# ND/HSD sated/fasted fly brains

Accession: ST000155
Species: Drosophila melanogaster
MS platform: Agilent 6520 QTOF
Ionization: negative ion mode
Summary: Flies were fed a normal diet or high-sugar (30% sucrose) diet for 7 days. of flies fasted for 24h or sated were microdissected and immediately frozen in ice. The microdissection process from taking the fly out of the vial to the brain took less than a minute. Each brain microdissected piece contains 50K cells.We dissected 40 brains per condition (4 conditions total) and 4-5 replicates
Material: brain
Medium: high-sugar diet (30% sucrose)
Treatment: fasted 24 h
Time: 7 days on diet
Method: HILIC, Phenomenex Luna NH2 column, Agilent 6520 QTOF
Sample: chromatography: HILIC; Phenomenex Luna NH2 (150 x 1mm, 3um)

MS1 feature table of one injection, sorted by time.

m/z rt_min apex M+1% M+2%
248.838 11.69 8.0e2 - -
721.466 11.69 7.0e2 107 -
271.157 11.69 6.4e2 - -
221.998 11.71 9.5e2 - -
492.681 11.71 6.5e2 - -
709.959 11.73 1.4e3 - -
261.057 11.73 1.1e3 - -
212.019 11.74 1.5e3 - -
227.199 11.74 6.9e2 - -
544.262 11.76 9.3e2 - -
227.203 11.76 8.6e2 - -
132.920 11.76 7.9e2 - -
602.225 11.76 6.6e2 - -
709.462 11.78 1.6e3 76 -
498.635 11.78 8.0e2 - -
983.995 11.78 7.0e2 - -
580.244 11.79 1.0e3 - -
248.836 11.79 8.7e2 - -
724.986 11.81 1.3e3 51 -
282.776 11.81 7.2e2 - -
181.006 11.81 7.0e2 - -
181.009 11.83 9.3e2 - -
286.770 11.83 8.5e2 - -
212.839 11.84 1.4e3 - -
458.648 11.86 1.1e3 - -
275.933 11.86 7.1e2 - -
402.685 11.86 6.7e2 - -
390.712 11.86 6.5e2 - -
380.905 11.88 1.8e3 - -
578.561 11.88 1.4e3 - -
498.638 11.88 1.4e3 - -
460.648 11.88 1.2e3 - -
198.958 11.88 1.1e3 - -
434.892 11.88 9.6e2 47 -
580.554 11.88 8.6e2 - -
576.565 11.89 1.6e3 - -
516.609 11.89 1.0e3 - -
810.396 11.89 1.0e3 - -
736.463 11.89 7.2e2 - -
522.598 11.89 6.7e2 - -
330.753 11.91 1.7e3 - -
792.429 11.91 1.2e3 - -
462.643 11.91 1.2e3 - -
96.922 11.91 1.1e3 - -
440.871 11.91 8.0e2 - -
711.976 11.91 7.9e2 44 -
277.930 11.91 6.7e2 - -
506.626 11.93 1.8e3 - -
794.421 11.93 1.7e3 - -
186.113 11.93 1.7e3 - -
313.907 11.93 1.6e3 - -
796.419 11.93 1.5e3 - -
382.720 11.93 1.4e3 - -
311.913 11.93 1.3e3 - -
210.929 11.93 1.2e3 - -
622.542 11.93 1.1e3 - -
578.224 11.93 9.7e2 - -
808.399 11.93 9.0e2 - -
676.510 11.93 8.2e2 - -
636.521 11.93 7.5e2 - -
448.667 11.94 1.6e3 - -
574.566 11.94 1.3e3 - -
342.732 11.94 7.8e2 - -
564.585 11.96 2.0e3 - -
336.898 11.96 1.5e3 - -
518.605 11.96 1.5e3 - -
388.712 11.96 1.4e3 - -
520.602 11.96 1.3e3 - -
697.464 11.96 1.2e3 106 -
284.773 11.96 1.2e3 - -
812.392 11.96 1.0e3 - -
600.204 11.96 8.9e2 - -
508.626 11.96 7.6e2 - -
618.548 11.98 2.0e3 - -
620.547 11.98 1.9e3 - -
440.679 11.98 1.8e3 - -
678.505 11.98 1.3e3 - -
379.909 11.98 9.3e2 - -
580.557 11.98 8.7e2 - -
814.389 11.98 7.8e2 - -
542.247 11.98 7.3e2 - -
376.099 11.98 6.4e2 - -
154.880 11.99 1.7e3 - -
798.417 11.99 1.0e3 - -
400.690 11.99 6.4e2 - -
724.487 12.01 1.4e3 - -
187.042 12.03 2.0e3 - -
288.986 12.03 8.9e2 - -
132.922 12.03 7.9e2 - -
958.972 12.03 7.4e2 - -
250.835 12.04 1.8e3 - -
432.724 12.04 1.6e3 - -
374.767 12.04 1.4e3 - -
548.640 12.04 1.1e3 - -
492.680 12.04 1.1e3 - -
430.726 12.04 1.1e3 - -
372.770 12.04 9.9e2 - -
252.829 12.04 7.9e2 - -
684.464 12.04 7.6e2 - -
314.811 12.06 1.4e3 - -
490.684 12.06 1.3e3 - -
260.844 12.06 1.1e3 - -
171.139 12.06 1.1e3 - -
318.803 12.06 1.0e3 - -
248.839 12.06 9.1e2 - -
519.255 12.06 8.9e2 - -
474.716 12.06 7.6e2 - -
482.724 12.06 7.3e2 - -
296.846 12.08 1.2e3 - -
520.725 12.08 1.0e3 - -
364.891 12.08 9.4e2 - -
282.891 12.08 9.1e2 - -
200.888 12.09 1.4e3 - -
362.817 12.09 1.4e3 - -
280.896 12.09 1.4e3 - -
240.881 12.09 1.2e3 - -
362.897 12.09 1.1e3 - -
298.841 12.09 1.1e3 - -
89.025 12.09 9.1e2 - -
540.233 12.09 8.7e2 - -
322.965 12.09 7.9e2 - -
568.732 12.09 7.9e2 - -
238.885 12.11 1.7e3 - -
146.982 12.11 1.6e3 - -
364.813 12.11 1.4e3 - -
344.853 12.11 1.4e3 - -
420.778 12.11 1.4e3 - -
724.995 12.11 7.5e2 - -
193.008 12.11 6.9e2 - -
306.936 12.13 1.2e3 - -
468.782 12.13 1.0e3 - -
404.804 12.13 9.0e2 - -
470.776 12.13 8.0e2 - -
180.930 12.16 1.5e3 - -
306.853 12.16 1.5e3 - -
410.822 12.16 1.5e3 - -
200.967 12.16 7.1e2 - -
320.972 12.18 1.8e3 - -
224.933 12.18 1.3e3 - -
402.814 12.18 1.0e3 - -
346.931 12.18 1.0e3 - -
466.950 12.18 7.6e2 - -
232.997 12.18 7.2e2 - -
258.985 12.19 1.6e3 - -
386.856 12.19 1.2e3 - -
320.892 12.19 9.1e2 - -
264.925 12.19 9.1e2 - -
178.980 12.19 7.6e2 - -
492.903 12.19 7.3e2 - -
338.856 12.19 6.9e2 - -
208.937 12.19 6.6e2 - -
362.975 12.21 1.7e3 - -
426.941 12.21 1.3e3 - -
468.942 12.21 1.2e3 - -
134.973 12.21 9.2e2 - -
518.778 12.21 7.8e2 - -
285.100 12.21 7.7e2 - -
296.850 12.21 6.5e2 - -
412.820 12.23 1.1e3 - -
450.823 12.23 1.1e3 - -
143.107 12.23 1.1e3 - -
510.778 12.23 7.1e2 - -
494.254 12.23 7.0e2 - -
262.933 12.24 2.0e3 - -
143.021 12.24 1.1e3 - -
227.200 12.24 9.5e2 - -
452.815 12.24 7.1e2 - -
328.900 12.26 2.0e3 - -
238.889 12.26 1.7e3 - -
310.930 12.26 1.4e3 - -
376.902 12.26 9.5e2 - -
444.980 12.26 7.9e2 - -
427.015 12.28 1.8e3 - -
392.856 12.28 1.3e3 - -
410.901 12.28 1.3e3 - -
99.006 12.28 1.1e3 - -
183.004 12.28 1.1e3 - -
469.025 12.29 1.3e3 - -
358.943 12.29 1.3e3 - -
386.847 12.29 1.0e3 - -
176.926 12.29 9.0e2 - -
508.946 12.29 7.5e2 - -
60.018 12.29 7.0e2 - -
456.836 12.29 6.8e2 - -
248.895 12.31 1.5e3 - -
516.944 12.31 1.1e3 - -
532.977 12.31 9.7e2 - -
238.960 12.31 9.7e2 - -
402.901 12.31 7.8e2 - -
388.939 12.31 7.7e2 - -
182.922 12.31 7.7e2 - -
444.898 12.31 7.6e2 - -
564.796 12.31 7.0e2 - -
280.971 12.33 2.0e3 - -
344.938 12.33 1.7e3 - -
556.784 12.33 9.8e2 - -
388.844 12.33 8.5e2 - -
516.949 12.33 8.2e2 - -
256.857 12.33 8.1e2 - -
440.864 12.33 7.2e2 - -
354.858 12.34 1.7e3 - -
283.264 12.34 9.8e2 - -
434.946 12.36 1.9e3 - -
492.991 12.36 1.6e3 - -
440.948 12.36 9.7e2 - -
534.808 12.36 9.2e2 - -
329.985 12.36 8.5e2 - -
178.984 12.36 8.0e2 - -
156.987 12.36 7.1e2 - -
257.043 12.36 6.5e2 - -
156.953 12.38 1.2e3 - -
492.814 12.38 8.3e2 - -
127.001 12.39 1.0e3 - -
422.992 12.39 7.9e2 - -
402.982 12.39 7.8e2 - -
528.805 12.39 6.5e2 - -
450.977 12.41 2.0e3 - -
344.860 12.41 1.1e3 - -
306.027 12.41 8.5e2 - -
346.850 12.41 8.4e2 - -
240.886 12.41 8.2e2 - -
328.897 12.43 1.7e3 - -
164.975 12.43 1.3e3 - -
230.923 12.43 1.1e3 - -
458.828 12.43 1.0e3 - -
612.786 12.43 7.1e2 - -
620.755 12.43 6.7e2 - -
444.976 12.43 6.6e2 - -
408.830 12.44 9.3e2 - -
329.988 12.44 8.3e2 - -
115.076 12.48 8.2e2 - -
468.940 12.48 7.7e2 - -
691.980 12.49 9.1e2 - -
319.093 12.49 8.3e2 - -
474.939 12.49 8.2e2 - -
546.830 12.49 7.7e2 - -
137.034 12.49 7.6e2 - -
310.929 12.51 1.7e3 - -
340.988 12.51 1.3e3 - -
410.896 12.51 9.9e2 - -
288.897 12.51 9.4e2 - -
306.853 12.51 8.7e2 - -
238.893 12.51 8.5e2 - -
594.787 12.51 6.5e2 - -
259.073 12.53 1.3e3 - -
302.948 12.53 1.2e3 - -
376.908 12.53 9.2e2 - -
183.006 12.54 9.3e2 - -
257.047 12.54 7.5e2 - -
295.049 12.54 7.2e2 - -
258.926 12.54 6.8e2 - -
434.859 12.56 1.2e3 - -
428.850 12.58 6.8e2 - -
344.952 12.59 1.3e3 - -
408.836 12.59 7.9e2 - -
320.900 12.59 6.5e2 - -
247.984 12.61 8.9e2 - -
402.907 12.61 7.1e2 - -
310.933 12.63 2.1e3 - -
340.991 12.63 1.1e3 - -
336.908 12.63 1.1e3 - -
506.833 12.63 9.8e2 - -
322.891 12.63 7.9e2 - -
512.828 12.63 7.9e2 - -
532.976 12.63 6.7e2 - -
392.936 12.64 1.2e3 - -
556.793 12.64 8.2e2 - -
358.938 12.66 1.4e3 - -
440.940 12.66 9.2e2 - -
238.958 12.68 1.2e3 - -
336.957 12.68 7.9e2 - -
174.952 12.69 9.0e2 - -
450.834 12.69 8.8e2 - -
384.948 12.69 8.4e2 - -
247.986 12.69 7.0e2 - -
230.925 12.71 1.4e3 - -
426.960 12.71 8.6e2 - -
512.834 12.71 8.2e2 - -
562.805 12.71 7.7e2 - -
824.719 12.71 6.4e2 - -
368.893 12.73 1.1e3 - -
440.875 12.73 9.3e2 - -
288.900 12.73 7.9e2 - -
386.844 12.73 6.7e2 - -
150.016 12.73 6.5e2 - -
354.862 12.76 9.9e2 - -
178.979 12.76 9.9e2 - -
198.910 12.76 6.5e2 - -
434.858 12.78 1.1e3 - -
292.899 12.79 7.4e2 - -
177.984 12.81 1.1e3 - -
434.947 12.81 9.7e2 - -
158.952 12.81 9.5e2 - -
392.859 12.81 9.4e2 - -
612.796 12.81 6.8e2 - -
416.843 12.83 1.0e3 - -
178.984 12.83 6.6e2 - -
506.826 12.83 6.4e2 - -
185.022 12.84 8.7e2 - -
450.827 12.84 8.6e2 - -
440.948 12.84 7.3e2 - -
456.837 12.88 1.1e3 - -
434.943 12.88 9.1e2 - -
254.905 12.88 9.0e2 - -
428.845 12.89 7.8e2 - -
534.807 12.89 7.2e2 - -
162.962 12.91 1.1e3 - -
336.956 12.91 8.1e2 - -
115.076 12.91 7.0e2 - -
220.940 12.91 6.4e2 - -
143.108 12.93 1.1e3 - -
283.263 12.93 9.7e2 - -
292.896 12.93 8.8e2 - -
257.045 12.93 7.6e2 - -
121.029 12.93 6.7e2 - -
458.827 12.93 6.6e2 - -
472.808 12.93 6.4e2 - -
174.956 12.94 1.1e3 - -
263.007 12.94 1.1e3 - -
140.938 12.94 9.8e2 - -
183.004 12.94 8.2e2 - -
340.992 12.94 8.1e2 - -
198.907 12.94 7.5e2 - -
506.831 12.94 6.9e2 - -
176.044 12.98 1.5e3 - -
174.950 12.98 1.1e3 - -
238.901 12.98 9.9e2 - -
354.856 12.98 8.1e2 - -
350.868 12.99 1.4e3 - -
302.949 12.99 1.0e3 - -
344.864 12.99 9.7e2 - -
158.949 12.99 8.7e2 - -
220.945 12.99 8.6e2 - -
320.903 13.01 7.0e2 - -
983.984 13.01 6.6e2 - -
286.904 13.03 1.9e3 - -
262.949 13.03 1.2e3 - -
358.943 13.03 9.3e2 - -
1030.012 13.03 9.0e2 - -
336.901 13.03 8.7e2 - -
238.957 13.03 6.6e2 - -
164.970 13.04 1.5e3 - -
416.840 13.04 9.6e2 - -
227.200 13.04 8.3e2 - -
158.953 13.06 7.7e2 - -
177.982 13.08 1.1e3 - -
392.865 13.08 7.1e2 - -
94.981 13.11 1.5e3 - -
255.233 13.14 2.0e3 - -
288.903 13.14 6.5e2 - -
286.969 13.18 1.3e3 - -
176.928 13.19 1.5e3 - -
158.951 13.19 9.2e2 - -
280.972 13.23 9.2e2 - -
216.922 13.23 9.1e2 - -
244.905 13.26 1.4e3 - -
262.949 13.26 1.0e3 - -
254.904 13.28 1.2e3 - -
292.896 13.28 8.5e2 - -
124.963 13.28 7.2e2 - -
199.168 13.28 6.7e2 - -
310.881 13.31 1.8e3 - -
280.967 13.31 8.9e2 - -
98.952 13.33 1.9e3 - -
177.986 13.33 9.6e2 - -
220.944 13.33 7.8e2 - -
171.138 13.34 1.1e3 - -
258.924 13.34 9.3e2 - -
285.099 13.36 9.1e2 - -
238.901 13.36 9.0e2 - -
158.948 13.36 7.6e2 - -
314.920 13.36 7.0e2 - -
255.232 13.38 1.9e3 - -
262.872 13.39 6.4e2 - -
217.001 13.41 9.5e2 - -
258.987 13.41 7.2e2 - -
336.898 13.43 8.6e2 - -
286.965 13.43 6.6e2 - -
246.979 13.44 1.8e3 - -
134.972 13.44 1.5e3 - -
204.965 13.46 1.3e3 - -
244.906 13.46 1.1e3 - -
156.988 13.46 1.1e3 - -
233.925 13.46 6.4e2 - -
214.933 13.48 9.1e2 - -
220.889 13.48 7.8e2 - -
220.940 13.48 6.9e2 - -
270.926 13.49 7.8e2 - -
196.934 13.49 6.8e2 - -
235.181 13.51 6.4e2 - -
174.954 13.54 1.5e3 - -
310.885 13.54 1.2e3 - -
262.949 13.54 6.8e2 - -
227.201 13.56 7.7e2 - -
276.943 13.58 1.2e3 - -
158.952 13.58 9.1e2 - -
164.972 13.58 8.5e2 - -
292.892 13.59 1.1e3 - -
983.997 13.59 6.4e2 - -
115.076 13.61 8.4e2 - -
